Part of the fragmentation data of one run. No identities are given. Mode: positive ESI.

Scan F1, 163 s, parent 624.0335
|m/z|intensité %|
|---|---|
|393.9697|3|
|413.9751|2|
|415.9722|2|
|455.9864|3|
|475.9925|3|
|477.9877|5|
|540.0037|12|
|558.0149|4|
|622.0283|100|
|624.0302|2|

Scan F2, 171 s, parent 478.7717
|m/z|intensité %|
|---|---|
|115.0860|18|
|129.1007|27|
|138.0971|18|
|171.1138|21|
|198.1210|18|
|217.1172|100|
|226.1171|92|
|227.1226|19|
|228.1718|18|
|325.1844|37|

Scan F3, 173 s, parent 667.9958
|m/z|intensité %|
|---|---|
|167.1023|8|
|331.9376|9|
|414.9418|8|
|415.7125|8|
|482.8231|8|
|540.0118|15|
|558.0108|9|
|602.0214|9|
|622.0269|100|
|623.0291|38|

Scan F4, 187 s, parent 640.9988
|m/z|intensité %|
|---|---|
|290.9350|62|
|373.1428|62|
|540.0015|67|
|562.0016|63|
|565.6328|62|
|602.0242|100|
|603.0153|64|
|616.8000|62|
|619.9454|74|
|632.2979|64|

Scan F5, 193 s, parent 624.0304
|m/z|intensité %|
|---|---|
|393.9695|3|
|413.9758|2|
|415.9710|2|
|455.9853|3|
|475.9918|3|
|477.9879|6|
|540.0039|12|
|558.0153|4|
|622.0284|100|
|624.0295|3|

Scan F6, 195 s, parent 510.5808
|m/z|intensité %|
|---|---|
|110.0698|100|
|136.0749|66|
|175.1187|71|
|201.0866|39|
|266.1213|57|
|337.1969|41|
|365.1878|42|
|417.2460|49|
|488.2826|60|
|493.2469|37|

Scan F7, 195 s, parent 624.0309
|m/z|intensité %|
|---|---|
|393.9677|3|
|413.9764|2|
|415.9737|2|
|455.9866|2|
|475.9913|3|
|477.9883|5|
|540.0050|11|
|558.0125|4|
|622.0290|100|
|624.0334|3|

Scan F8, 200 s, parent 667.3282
|m/z|intensité %|
|---|---|
|129.1003|32|
|214.1168|14|
|294.1826|11|
|420.4249|11|
|540.0074|13|
|622.0296|100|
|623.0366|18|
|626.9744|11|
|630.3527|14|
|662.8402|11|

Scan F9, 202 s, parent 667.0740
|m/z|intensité %|
|---|---|
|129.1000|35|
|148.0586|14|
|148.9730|17|
|173.1278|20|
|201.1225|16|
|354.9363|13|
|389.1984|17|
|622.0259|100|
|623.0321|20|
|624.0483|13|

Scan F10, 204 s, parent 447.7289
|m/z|intensité %|
|---|---|
|120.0799|100|
|121.0845|29|
|129.1003|37|
|155.1187|29|
|170.0568|29|
|224.1082|29|
|301.1574|31|
|314.1980|32|
|359.2381|32|
|376.1553|31|

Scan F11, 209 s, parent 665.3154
|m/z|intensité %|
|---|---|
|136.0742|13|
|231.1277|8|
|253.0952|11|
|363.1508|8|
|471.2522|9|
|540.0168|13|
|565.2684|12|
|603.7916|11|
|622.0263|100|
|654.3109|10|

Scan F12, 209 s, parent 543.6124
|m/z|intensité %|
|---|---|
|129.1025|53|
|173.0561|23|
|185.0917|39|
|201.1237|39|
|213.0865|58|
|214.0886|23|
|226.1535|100|
|284.1231|69|
|383.1844|24|
|471.3261|39|

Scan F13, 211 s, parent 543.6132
|m/z|intensité %|
|---|---|
|129.1017|100|
|173.0535|40|
|201.1211|47|
|213.0863|94|
|226.1535|88|
|246.1804|40|
|284.1221|90|
|303.1053|40|
|325.2214|53|
|471.3202|40|

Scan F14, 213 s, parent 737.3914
|m/z|intensité %|
|---|---|
|129.1007|83|
|226.1520|23|
|244.1656|49|
|301.1523|19|
|357.2457|37|
|396.2240|27|
|414.2298|54|
|460.1713|20|
|728.3773|21|
|737.3938|100|

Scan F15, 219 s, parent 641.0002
|m/z|intensité %|
|---|---|
|120.0801|26|
|129.1007|34|
|148.0612|24|
|195.1132|28|
|300.1657|23|
|412.5050|21|
|509.7600|28|
|582.0322|21|
|593.3610|21|
|602.0180|100|

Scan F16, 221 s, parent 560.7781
|m/z|intensité %|
|---|---|
|102.0538|29|
|104.0515|29|
|129.1008|100|
|144.1007|32|
|155.0836|29|
|173.0900|32|
|199.0720|29|
|230.1484|30|
|358.1179|41|
|560.7773|28|

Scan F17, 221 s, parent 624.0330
|m/z|intensité %|
|---|---|
|129.1012|2|
|393.9698|3|
|415.9717|2|
|455.9852|3|
|475.9938|3|
|477.9876|4|
|540.0061|11|
|558.0143|4|
|622.0290|100|
|624.0322|2|

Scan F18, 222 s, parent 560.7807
|m/z|intensité %|
|---|---|
|102.0556|35|
|120.0771|25|
|129.1020|100|
|161.1315|40|
|173.1302|29|
|219.0808|29|
|227.0682|31|
|245.0764|28|
|312.1184|26|
|560.7764|31|

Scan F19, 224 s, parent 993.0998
|m/z|intensité %|
|---|---|
|129.1023|100|
|187.0716|23|
|201.0872|17|
|213.0833|30|
|226.1193|35|
|227.1229|20|
|240.1333|30|
|244.1291|24|
|415.1673|21|
|831.8752|20|

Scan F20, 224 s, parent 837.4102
|m/z|intensité %|
|---|---|
|129.1020|100|
|183.1467|18|
|184.1099|17|
|188.0777|17|
|226.1189|42|
|243.1375|22|
|244.1258|25|
|585.2659|19|
|761.4175|17|
|769.6166|19|

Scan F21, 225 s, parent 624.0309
|m/z|intensité %|
|---|---|
|129.1016|4|
|331.9522|2|
|393.9678|3|
|455.9865|2|
|475.9927|3|
|477.9889|5|
|540.0054|13|
|558.0162|4|
|622.0286|100|
|624.0319|3|

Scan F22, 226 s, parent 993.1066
|m/z|intensité %|
|---|---|
|129.1017|100|
|200.1008|23|
|213.0867|24|
|217.0796|24|
|226.1175|43|
|244.1257|36|
|344.1235|24|
|355.1586|33|
|620.3004|25|
|748.3569|28|

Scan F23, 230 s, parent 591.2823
|m/z|intensité %|
|---|---|
|110.0700|65|
|167.0855|37|
|203.1369|37|
|209.1384|33|
|212.1011|100|
|238.1178|39|
|283.1377|32|
|308.1700|82|
|309.1708|33|
|407.2395|31|

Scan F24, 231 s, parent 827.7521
|m/z|intensité %|
|---|---|
|129.1013|100|
|130.1031|12|
|185.0916|14|
|209.0905|12|
|213.0885|21|
|226.1169|33|
|240.1344|20|
|244.1288|29|
|313.1844|15|
|344.1288|14|

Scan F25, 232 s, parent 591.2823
|m/z|intensité %|
|---|---|
|110.0706|69|
|129.1026|47|
|209.1008|42|
|212.1012|49|
|238.1194|48|
|308.1706|100|
|309.1761|63|
|351.1990|42|
|467.1818|68|
|468.1841|37|

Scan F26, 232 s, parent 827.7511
|m/z|intensité %|
|---|---|
|129.1013|100|
|183.1488|18|
|185.0931|18|
|213.0866|22|
|217.0806|13|
|226.1168|39|
|244.1297|21|
|313.1824|20|
|344.1282|14|
|355.1635|14|

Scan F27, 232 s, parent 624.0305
|m/z|intensité %|
|---|---|
|129.1017|2|
|393.9699|3|
|415.9715|2|
|455.9857|2|
|475.9913|3|
|477.9876|4|
|540.0048|11|
|558.0147|4|
|622.0287|100|
|624.0327|2|

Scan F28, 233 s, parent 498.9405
|m/z|intensité %|
|---|---|
|110.0710|47|
|129.1011|44|
|132.1013|42|
|164.1178|46|
|166.0586|100|
|198.1216|37|
|209.1383|33|
|220.1089|40|
|237.1349|80|
|350.2157|57|

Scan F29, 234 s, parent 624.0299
|m/z|intensité %|
|---|---|
|393.9692|4|
|415.9735|2|
|455.9862|2|
|475.9941|3|
|477.9865|5|
|540.0051|11|
|541.0059|2|
|558.0154|5|
|622.0281|100|
|624.0309|2|

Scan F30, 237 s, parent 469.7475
|m/z|intensité %|
|---|---|
|110.0708|71|
|120.0800|100|
|129.1014|31|
|141.1051|29|
|147.1131|28|
|209.0981|39|
|262.1336|31|
|280.1412|77|
|335.6736|29|
|393.2205|36|

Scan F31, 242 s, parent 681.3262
|m/z|intensité %|
|---|---|
|136.0713|22|
|159.1141|10|
|199.1097|12|
|202.1307|15|
|268.1690|11|
|313.1276|14|
|511.2288|17|
|539.9971|16|
|622.0235|100|
|626.3218|14|

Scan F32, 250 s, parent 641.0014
|m/z|intensité %|
|---|---|
|324.1638|50|
|378.3699|41|
|457.9834|47|
|495.3047|47|
|526.1192|42|
|539.9944|45|
|601.3720|41|
|602.0298|100|
|603.0019|44|
|637.9768|42|

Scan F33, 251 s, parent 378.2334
|m/z|intensité %|
|---|---|
|121.0670|26|
|129.1029|100|
|136.0750|65|
|158.0918|29|
|169.1315|34|
|175.1160|66|
|183.1482|64|
|211.1441|37|
|222.0947|28|
|267.1128|34|

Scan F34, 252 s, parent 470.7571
|m/z|intensité %|
|---|---|
|120.0808|100|
|129.1000|27|
|171.1083|23|
|181.0990|18|
|207.1116|37|
|231.1079|17|
|233.1647|28|
|248.1594|47|
|282.1416|25|
|446.2556|30|

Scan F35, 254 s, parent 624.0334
|m/z|intensité %|
|---|---|
|393.9704|3|
|413.9761|2|
|415.9729|2|
|455.9843|3|
|475.9936|4|
|477.9880|5|
|540.0044|13|
|558.0145|4|
|622.0290|100|
|624.0333|2|

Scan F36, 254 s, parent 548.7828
|m/z|intensité %|
|---|---|
|102.0543|20|
|129.1006|20|
|159.1129|100|
|169.0970|13|
|188.1093|15|
|243.1486|15|
|247.0752|16|
|292.0945|15|
|309.1384|16|
|437.2350|13|

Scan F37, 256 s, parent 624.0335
|m/z|intensité %|
|---|---|
|393.9693|3|
|413.9744|2|
|415.9701|2|
|455.9866|3|
|475.9930|2|
|477.9891|5|
|540.0046|12|
|558.0164|4|
|622.0282|100|
|624.0322|2|

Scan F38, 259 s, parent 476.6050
|m/z|intensité %|
|---|---|
|129.1004|100|
|139.0852|23|
|157.1345|23|
|167.0790|52|
|173.1278|35|
|185.0889|36|
|198.0874|30|
|201.1241|29|
|276.1604|34|
|404.2390|31|

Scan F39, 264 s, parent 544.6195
|m/z|intensité %|
|---|---|
|110.0712|65|
|120.0785|68|
|138.0632|34|
|169.0937|34|
|181.1078|30|
|280.1393|100|
|281.1400|23|
|338.6960|25|
|393.2217|35|
|405.2256|23|

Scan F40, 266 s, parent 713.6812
|m/z|intensité %|
|---|---|
|120.0793|100|
|207.1148|30|
|213.0849|50|
|235.1070|39|
|249.1212|79|
|277.1176|76|
|284.1241|38|
|383.1862|36|
|578.3145|38|
|642.3877|35|

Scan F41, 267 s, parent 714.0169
|m/z|intensité %|
|---|---|
|120.0791|100|
|129.1022|29|
|213.0853|37|
|226.1541|70|
|235.1083|34|
|249.1249|74|
|277.1148|44|
|284.1236|29|
|292.1256|22|
|364.1494|33|

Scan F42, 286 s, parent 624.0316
|m/z|intensité %|
|---|---|
|393.9705|3|
|413.9764|2|
|415.9708|2|
|455.9876|3|
|475.9925|3|
|477.9886|5|
|540.0048|11|
|558.0154|3|
|622.0291|100|
|624.0331|2|

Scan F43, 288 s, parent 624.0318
|m/z|intensité %|
|---|---|
|393.9687|3|
|413.9759|2|
|415.9705|2|
|455.9839|3|
|475.9929|3|
|477.9860|4|
|540.0059|12|
|558.0156|4|
|622.0287|100|
|624.0302|3|

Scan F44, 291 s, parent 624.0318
|m/z|intensité %|
|---|---|
|393.9695|3|
|413.9767|2|
|415.9724|2|
|455.9882|3|
|475.9923|4|
|477.9890|5|
|540.0056|12|
|558.0140|5|
|622.0291|100|
|624.0331|3|

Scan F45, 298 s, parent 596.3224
|m/z|intensité %|
|---|---|
|104.0528|22|
|129.1027|32|
|157.0972|30|
|173.1292|25|
|185.0903|28|
|201.1227|100|
|229.1176|50|
|258.1422|21|
|316.1427|20|
|404.2493|24|

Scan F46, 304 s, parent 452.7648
|m/z|intensité %|
|---|---|
|120.0797|100|
|143.1171|84|
|156.1112|21|
|158.0925|28|
|212.1296|21|
|233.1631|28|
|289.1289|20|
|334.1414|25|
|341.2361|40|
|418.2439|22|

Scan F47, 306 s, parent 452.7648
|m/z|intensité %|
|---|---|
|120.0792|46|
|143.1153|100|
|156.1118|37|
|171.1100|26|
|175.1188|95|
|187.0669|56|
|233.1592|29|
|249.1251|28|
|418.2431|34|
|435.2670|29|

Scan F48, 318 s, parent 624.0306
|m/z|intensité %|
|---|---|
|331.9536|2|
|393.9698|2|
|413.9756|2|
|455.9871|3|
|475.9905|3|
|477.9889|5|
|540.0044|11|
|558.0156|4|
|622.0287|100|
|624.0336|2|

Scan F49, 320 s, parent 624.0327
|m/z|intensité %|
|---|---|
|393.9698|3|
|415.9710|2|
|455.9858|3|
|475.9937|3|
|477.9875|5|
|540.0055|12|
|541.0051|3|
|558.0159|4|
|622.0282|100|
|624.0290|3|

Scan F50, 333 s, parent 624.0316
|m/z|intensité %|
|---|---|
|393.9708|3|
|413.9749|2|
|455.9861|3|
|475.9925|3|
|477.9883|6|
|540.0048|14|
|541.0045|2|
|558.0132|5|
|622.0287|100|
|624.0317|3|

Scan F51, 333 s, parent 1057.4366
|m/z|intensité %|
|---|---|
|129.1014|96|
|173.1279|40|
|234.1264|37|
|414.2416|39|
|593.3195|100|
|593.8192|52|
|594.3149|37|
|691.3724|36|
|715.3781|45|
|828.4598|38|

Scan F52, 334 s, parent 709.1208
|m/z|intensité %|
|---|---|
|110.0699|36|
|120.0810|51|
|129.1020|100|
|136.0744|39|
|153.0967|22|
|173.1297|23|
|183.0730|23|
|183.1511|22|
|213.0856|44|
|233.1633|35|

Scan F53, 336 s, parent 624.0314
|m/z|intensité %|
|---|---|
|393.9691|4|
|413.9765|2|
|415.9716|2|
|455.9868|3|
|475.9938|3|
|477.9896|5|
|540.0046|15|
|558.0163|6|
|622.0287|100|
|624.0300|3|

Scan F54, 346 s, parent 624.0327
|m/z|intensité %|
|---|---|
|331.9526|2|
|393.9702|3|
|455.9857|3|
|475.9928|4|
|477.9887|6|
|540.0048|15|
|541.0073|2|
|558.0154|5|
|622.0289|100|
|624.0303|3|

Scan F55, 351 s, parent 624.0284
|m/z|intensité %|
|---|---|
|393.9698|4|
|413.9765|2|
|455.9871|3|
|475.9938|3|
|477.9885|5|
|540.0054|13|
|541.0065|2|
|558.0157|4|
|622.0296|100|
|624.0304|3|

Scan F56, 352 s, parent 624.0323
|m/z|intensité %|
|---|---|
|331.9526|2|
|393.9695|3|
|413.9779|2|
|455.9866|3|
|475.9924|4|
|477.9885|5|
|540.0052|15|
|558.0176|5|
|622.0286|100|
|624.0336|3|

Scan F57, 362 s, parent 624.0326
|m/z|intensité %|
|---|---|
|393.9698|3|
|413.9756|2|
|455.9864|3|
|475.9933|4|
|477.9885|6|
|540.0049|12|
|541.0040|2|
|558.0170|4|
|622.0284|100|
|624.0319|2|

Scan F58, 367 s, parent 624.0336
|m/z|intensité %|
|---|---|
|393.9696|3|
|413.9779|2|
|415.9725|2|
|455.9868|3|
|475.9930|3|
|477.9906|5|
|540.0053|13|
|558.0171|4|
|622.0295|100|
|624.0334|3|

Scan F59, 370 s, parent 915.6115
|m/z|intensité %|
|---|---|
|129.1005|100|
|136.0744|49|
|181.0616|25|
|195.1133|28|
|204.0869|31|
|228.1001|33|
|265.1111|27|
|310.1449|26|
|315.1656|26|
|643.8207|26|

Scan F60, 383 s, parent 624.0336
|m/z|intensité %|
|---|---|
|393.9711|4|
|415.9725|2|
|455.9881|3|
|475.9941|4|
|477.9872|6|
|540.0062|13|
|541.0081|2|
|558.0141|5|
|622.0290|100|
|624.0356|2|

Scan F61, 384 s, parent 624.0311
|m/z|intensité %|
|---|---|
|331.9529|2|
|393.9693|3|
|415.9725|2|
|455.9866|3|
|475.9932|3|
|477.9889|5|
|540.0050|13|
|558.0135|3|
|622.0287|100|
|624.0308|2|

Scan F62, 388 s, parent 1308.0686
|m/z|intensité %|
|---|---|
|130.0667|42|
|159.0909|100|
|229.0927|27|
|233.0912|27|
|244.0954|42|
|250.1157|34|
|278.1100|33|
|300.1701|32|
|315.1547|24|
|392.1596|26|

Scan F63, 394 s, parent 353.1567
|m/z|intensité %|
|---|---|
|175.0151|10|
|193.9225|10|
|204.0539|8|
|216.9570|9|
|236.0568|9|
|249.1088|10|
|269.9221|9|
|313.2146|9|
|317.1365|12|
|353.1554|100|

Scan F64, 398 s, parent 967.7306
|m/z|intensité %|
|---|---|
|120.0800|50|
|129.1026|100|
|136.0737|49|
|198.0768|31|
|215.1032|39|
|228.1685|53|
|243.1299|36|
|272.1227|34|
|285.1514|32|
|348.1041|33|

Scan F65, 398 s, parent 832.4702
|m/z|intensité %|
|---|---|
|120.0798|88|
|129.1022|100|
|136.0743|51|
|183.1471|41|
|186.1246|35|
|187.1078|40|
|201.1205|48|
|215.0960|41|
|217.0797|42|
|226.1168|45|

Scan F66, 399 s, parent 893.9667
|m/z|intensité %|
|---|---|
|110.0723|25|
|120.0794|44|
|129.1024|100|
|136.0755|28|
|146.0601|18|
|215.1036|24|
|225.1010|21|
|226.0819|21|
|226.1183|18|
|282.1198|19|

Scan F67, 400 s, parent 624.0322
|m/z|intensité %|
|---|---|
|393.9710|3|
|413.9749|2|
|455.9856|3|
|475.9946|3|
|477.9888|5|
|540.0053|13|
|541.0072|2|
|558.0161|4|
|622.0285|100|
|624.0320|3|

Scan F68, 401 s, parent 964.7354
|m/z|intensité %|
|---|---|
|120.0812|50|
|129.1018|100|
|136.0720|25|
|225.0925|23|
|226.1147|39|
|227.1049|23|
|237.1166|27|
|343.1639|26|
|356.1415|24|
|627.3242|23|

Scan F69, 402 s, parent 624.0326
|m/z|intensité %|
|---|---|
|393.9684|4|
|413.9748|2|
|415.9688|2|
|455.9870|3|
|475.9929|4|
|477.9885|6|
|540.0046|14|
|558.0151|4|
|622.0288|100|
|624.0327|3|

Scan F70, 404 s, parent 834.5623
|m/z|intensité %|
|---|---|
|120.0791|60|
|129.1008|100|
|130.0624|40|
|136.0758|56|
|158.1005|34|
|195.0791|38|
|217.0814|35|
|225.0986|44|
|226.1174|65|
|228.1289|41|

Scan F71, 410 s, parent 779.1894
|m/z|intensité %|
|---|---|
|110.0686|44|
|120.0793|55|
|129.1016|100|
|130.0669|44|
|159.0913|48|
|183.1468|41|
|187.1090|41|
|213.0868|42|
|239.1496|57|
|312.1551|48|

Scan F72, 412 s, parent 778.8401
|m/z|intensité %|
|---|---|
|110.0683|77|
|120.0788|61|
|129.1013|100|
|130.0642|43|
|136.0740|64|
|159.0905|52|
|167.0770|36|
|183.1459|47|
|207.1272|36|
|610.3292|36|

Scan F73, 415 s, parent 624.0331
|m/z|intensité %|
|---|---|
|393.9700|4|
|413.9778|2|
|415.9728|2|
|455.9871|3|
|475.9918|3|
|477.9881|6|
|540.0047|14|
|558.0152|5|
|622.0283|100|
|624.0301|2|

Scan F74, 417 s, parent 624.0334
|m/z|intensité %|
|---|---|
|393.9695|3|
|413.9749|2|
|415.9708|2|
|475.9921|3|
|477.9868|6|
|540.0048|13|
|541.0061|2|
|558.0157|5|
|622.0286|100|
|624.0352|2|

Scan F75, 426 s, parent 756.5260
|m/z|intensité %|
|---|---|
|110.0700|100|
|120.0794|71|
|129.1017|99|
|185.1637|43|
|186.1228|58|
|213.0877|42|
|226.1143|46|
|237.1318|48|
|274.1328|44|
|582.2771|53|

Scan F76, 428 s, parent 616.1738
|m/z|intensité %|
|---|---|
|319.2096|2|
|441.2339|2|
|498.1501|4|
|540.0086|2|
|555.1667|4|
|557.1604|47|
|558.1680|16|
|559.1788|5|
|614.1782|6|
|616.1723|100|

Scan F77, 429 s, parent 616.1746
|m/z|intensité %|
|---|---|
|498.1482|4|
|499.1503|2|
|543.1392|1|
|555.1666|3|
|556.1740|2|
|557.1620|42|
|558.1650|15|
|559.1639|3|
|614.1780|9|
|616.1755|100|

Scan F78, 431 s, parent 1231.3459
|m/z|intensité %|
|---|---|
|120.0790|24|
|136.0732|26|
|143.1256|29|
|326.1774|21|
|560.1403|18|
|570.1755|19|
|571.1797|28|
|615.1680|96|
|616.1682|100|
|1231.3325|37|

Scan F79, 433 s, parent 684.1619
|m/z|intensité %|
|---|---|
|120.0821|40|
|129.1033|65|
|521.1392|90|
|522.1400|30|
|594.1651|46|
|595.1671|38|
|622.0247|100|
|638.1638|43|
|656.1700|65|
|657.1627|33|

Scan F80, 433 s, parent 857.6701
|m/z|intensité %|
|---|---|
|110.0698|35|
|120.0798|59|
|129.1019|79|
|130.0652|31|
|136.0748|42|
|159.0891|100|
|213.0814|32|
|358.2159|34|
|387.1904|36|
|822.4184|31|

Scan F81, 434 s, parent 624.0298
|m/z|intensité %|
|---|---|
|331.9527|2|
|393.9706|3|
|413.9770|2|
|455.9862|3|
|475.9926|3|
|477.9871|6|
|540.0054|12|
|558.0159|4|
|622.0285|100|
|624.0320|3|

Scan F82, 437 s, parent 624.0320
|m/z|intensité %|
|---|---|
|331.9509|2|
|393.9683|3|
|413.9770|2|
|455.9864|2|
|475.9921|4|
|477.9876|5|
|540.0050|12|
|558.0128|4|
|622.0280|100|
|624.0332|2|

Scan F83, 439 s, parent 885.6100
|m/z|intensité %|
|---|---|
|110.0696|37|
|120.0794|71|
|129.1012|100|
|159.0890|87|
|183.1474|28|
|201.1263|34|
|221.1238|48|
|243.1431|36|
|259.1552|29|
|428.1984|31|

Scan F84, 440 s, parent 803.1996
|m/z|intensité %|
|---|---|
|110.0727|79|
|120.0800|91|
|129.1010|100|
|136.0742|68|
|159.0902|86|
|185.0902|40|
|185.1644|36|
|201.1214|34|
|213.0849|60|
|215.1349|34|

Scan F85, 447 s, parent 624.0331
|m/z|intensité %|
|---|---|
|393.9687|3|
|413.9775|2|
|415.9728|2|
|455.9877|3|
|475.9945|3|
|477.9897|7|
|540.0043|11|
|558.0153|4|
|622.0287|100|
|624.0310|3|

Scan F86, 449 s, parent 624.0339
|m/z|intensité %|
|---|---|
|393.9711|3|
|413.9750|2|
|415.9724|2|
|455.9883|2|
|475.9924|3|
|477.9896|5|
|540.0052|13|
|558.0168|6|
|622.0292|100|
|624.0297|2|

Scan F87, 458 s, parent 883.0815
|m/z|intensité %|
|---|---|
|120.0794|100|
|129.1009|88|
|159.0891|28|
|209.0962|28|
|216.0946|43|
|244.0948|35|
|300.1538|30|
|326.1739|32|
|427.2126|34|
|669.3636|34|

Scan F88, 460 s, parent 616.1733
|m/z|intensité %|
|---|---|
|308.1664|5|
|338.1823|4|
|370.8399|4|
|426.4286|4|
|440.0028|4|
|497.1417|6|
|557.1592|35|
|558.1642|24|
|614.1736|10|
|616.1751|100|

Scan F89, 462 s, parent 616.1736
|m/z|intensité %|
|---|---|
|413.9793|5|
|445.1948|8|
|499.1331|5|
|545.9417|5|
|555.1738|6|
|557.1577|53|
|558.1639|15|
|559.1677|7|
|614.1754|10|
|616.1743|100|

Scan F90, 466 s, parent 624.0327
|m/z|intensité %|
|---|---|
|331.9524|2|
|393.9704|3|
|455.9857|3|
|475.9907|3|
|477.9906|5|
|540.0052|13|
|541.0117|2|
|558.0169|5|
|622.0289|100|
|624.0338|3|

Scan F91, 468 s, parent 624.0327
|m/z|intensité %|
|---|---|
|331.9549|2|
|393.9690|3|
|455.9869|3|
|475.9908|3|
|477.9893|5|
|540.0047|13|
|541.0095|2|
|558.0172|4|
|622.0295|100|
|624.0353|2|

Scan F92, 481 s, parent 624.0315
|m/z|intensité %|
|---|---|
|289.9440|2|
|393.9687|3|
|415.9714|2|
|455.9868|3|
|475.9924|4|
|477.9879|4|
|540.0042|13|
|558.0150|5|
|622.0292|100|
|624.0295|3|

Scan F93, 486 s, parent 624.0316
|m/z|intensité %|
|---|---|
|331.9536|2|
|393.9693|3|
|455.9852|2|
|475.9912|4|
|477.9883|5|
|540.0051|11|
|541.0050|2|
|558.0173|4|
|622.0285|100|
|624.0342|4|

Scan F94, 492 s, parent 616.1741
|m/z|intensité %|
|---|---|
|272.0648|12|
|299.8627|12|
|452.7560|12|
|471.9007|13|
|501.0802|12|
|540.0027|26|
|557.1637|100|
|558.1707|32|
|614.1921|15|
|616.1729|100|

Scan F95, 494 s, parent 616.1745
|m/z|intensité %|
|---|---|
|404.9851|9|
|412.8449|9|
|492.8017|9|
|513.9073|11|
|544.6964|9|
|557.1633|51|
|558.1710|25|
|559.1569|11|
|614.1724|12|
|616.1733|100|

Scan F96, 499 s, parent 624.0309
|m/z|intensité %|
|---|---|
|393.9689|3|
|413.9783|2|
|415.9734|2|
|455.9870|3|
|475.9944|3|
|477.9894|4|
|540.0051|11|
|558.0170|4|
|622.0291|100|
|624.0302|3|

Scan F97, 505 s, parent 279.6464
|m/z|intensité %|
|---|---|
|104.1064|48|
|112.9903|71|
|118.9205|20|
|125.0003|35|
|136.9308|48|
|162.9460|58|
|180.9559|33|
|184.0736|100|
|192.9563|30|
|198.9685|21|

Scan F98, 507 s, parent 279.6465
|m/z|intensité %|
|---|---|
|104.1053|29|
|112.9905|59|
|124.9976|31|
|131.0007|23|
|136.9296|49|
|154.9399|34|
|162.9478|42|
|166.0668|24|
|180.9541|32|
|184.0740|100|

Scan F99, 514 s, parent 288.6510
|m/z|intensité %|
|---|---|
|118.9198|29|
|136.9305|100|
|154.9411|22|
|172.9492|12|
|180.9601|9|
|184.0714|9|
|192.9572|33|
|210.9650|12|
|228.9778|11|
|269.0108|6|

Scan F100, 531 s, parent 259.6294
|m/z|intensité %|
|---|---|
|118.9189|53|
|136.9299|100|
|146.9250|10|
|154.9401|45|
|172.9474|14|
|172.9661|12|
|174.9465|14|
|192.9564|32|
|210.9661|37|
|234.9176|9|

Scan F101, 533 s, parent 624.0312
|m/z|intensité %|
|---|---|
|393.9689|3|
|413.9767|2|
|415.9712|2|
|455.9861|3|
|475.9905|3|
|477.9891|5|
|540.0048|13|
|558.0149|4|
|622.0284|100|
|624.0344|3|

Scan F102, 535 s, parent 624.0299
|m/z|intensité %|
|---|---|
|393.9687|4|
|413.9757|3|
|455.9883|3|
|475.9921|3|
|477.9892|6|
|540.0054|15|
|541.0073|2|
|558.0152|4|
|622.0287|100|
|624.0305|4|

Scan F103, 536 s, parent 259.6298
|m/z|intensité %|
|---|---|
|88.9502|9|
|102.9268|16|
|118.9193|32|
|136.9303|100|
|154.9445|24|
|172.9506|15|
|190.9656|9|
|210.8907|10|
|210.9707|15|
|211.9383|9|

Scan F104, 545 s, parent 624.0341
|m/z|intensité %|
|---|---|
|393.9709|3|
|413.9762|3|
|455.9861|3|
|475.9937|3|
|477.9874|5|
|540.0056|15|
|541.0077|2|
|558.0155|4|
|622.0286|100|
|624.0312|3|

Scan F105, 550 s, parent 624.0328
|m/z|intensité %|
|---|---|
|393.9701|3|
|413.9782|3|
|415.9715|2|
|455.9860|3|
|475.9960|3|
|477.9881|5|
|540.0049|11|
|558.0156|5|
|622.0289|100|
|624.0326|3|

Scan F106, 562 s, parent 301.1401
|m/z|intensité %|
|---|---|
|104.1096|23|
|112.9916|28|
|118.9196|27|
|136.9295|100|
|154.9443|62|
|162.9452|37|
|184.0719|49|
|192.9561|63|
|210.9654|43|
|240.0325|23|

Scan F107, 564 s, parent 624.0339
|m/z|intensité %|
|---|---|
|393.9701|3|
|413.9788|1|
|415.9709|2|
|455.9869|2|
|475.9924|4|
|477.9910|7|
|540.0055|13|
|558.0155|5|
|622.0293|100|
|624.0316|3|

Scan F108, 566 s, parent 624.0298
|m/z|intensité %|
|---|---|
|393.9688|3|
|413.9767|3|
|415.9713|2|
|455.9871|3|
|475.9919|3|
|477.9884|5|
|540.0046|12|
|558.0148|4|
|622.0288|100|
|624.0314|3|

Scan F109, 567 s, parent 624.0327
|m/z|intensité %|
|---|---|
|393.9730|3|
|413.9750|2|
|455.9868|3|
|475.9946|3|
|477.9893|7|
|540.0062|14|
|541.0070|2|
|558.0143|5|
|622.0289|100|
|624.0347|3|

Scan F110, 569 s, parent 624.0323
|m/z|intensité %|
|---|---|
|331.9550|2|
|393.9699|3|
|413.9759|2|
|455.9903|2|
|475.9918|3|
|477.9859|5|
|540.0070|12|
|558.0192|4|
|622.0287|100|
|624.0314|3|

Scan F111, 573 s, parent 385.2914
|m/z|intensité %|
|---|---|
|250.9814|14|
|279.0089|12|
|303.2012|12|
|313.8525|11|
|333.3988|12|
|335.2110|11|
|337.1998|12|
|337.9641|12|
|341.2282|13|
|385.2886|100|

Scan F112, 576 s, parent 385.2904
|m/z|intensité %|
|---|---|
|113.0641|21|
|123.9950|15|
|125.0966|14|
|219.9664|17|
|308.0096|17|
|337.9643|15|
|343.2166|14|
|359.2542|15|
|373.9742|23|
|385.2881|100|

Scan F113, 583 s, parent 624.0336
|m/z|intensité %|
|---|---|
|393.9704|3|
|413.9767|3|
|455.9865|3|
|475.9941|4|
|477.9885|6|
|540.0049|14|
|541.0086|2|
|558.0179|5|
|622.0289|100|
|624.0311|3|

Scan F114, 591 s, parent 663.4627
|m/z|intensité %|
|---|---|
|155.0039|12|
|184.0739|17|
|211.9329|11|
|375.0603|16|
|449.7547|12|
|475.1969|11|
|478.0081|13|
|596.9645|11|
|622.0305|100|
|663.4634|89|

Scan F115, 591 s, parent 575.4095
|m/z|intensité %|
|---|---|
|134.0958|11|
|347.0026|10|
|351.9845|11|
|403.8167|10|
|430.0246|10|
|438.8895|10|
|440.7343|10|
|462.1465|10|
|491.2524|10|
|575.4090|100|

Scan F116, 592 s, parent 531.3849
|m/z|intensité %|
|---|---|
|224.9414|9|
|280.8905|12|
|297.0473|8|
|298.8609|9|
|380.7515|9|
|387.2449|8|
|395.9843|9|
|446.1826|9|
|475.2125|11|
|531.3807|100|

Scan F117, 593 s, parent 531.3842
|m/z|intensité %|
|---|---|
|246.0089|14|
|279.9340|13|
|320.7907|14|
|335.9258|15|
|457.2113|16|
|472.7617|17|
|472.9002|14|
|475.2149|19|
|510.6597|14|
|531.3832|100|

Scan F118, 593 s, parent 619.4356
|m/z|intensité %|
|---|---|
|289.9454|17|
|393.9714|20|
|413.9787|14|
|415.9700|14|
|455.9870|14|
|475.9940|18|
|477.9889|34|
|540.0046|100|
|558.0159|29|
|619.4359|11|

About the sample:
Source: Homo sapiens
Mass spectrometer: maXis
Material: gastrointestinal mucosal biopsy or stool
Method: aqueous extract, maXis
Dataset: Human dataset
Accession: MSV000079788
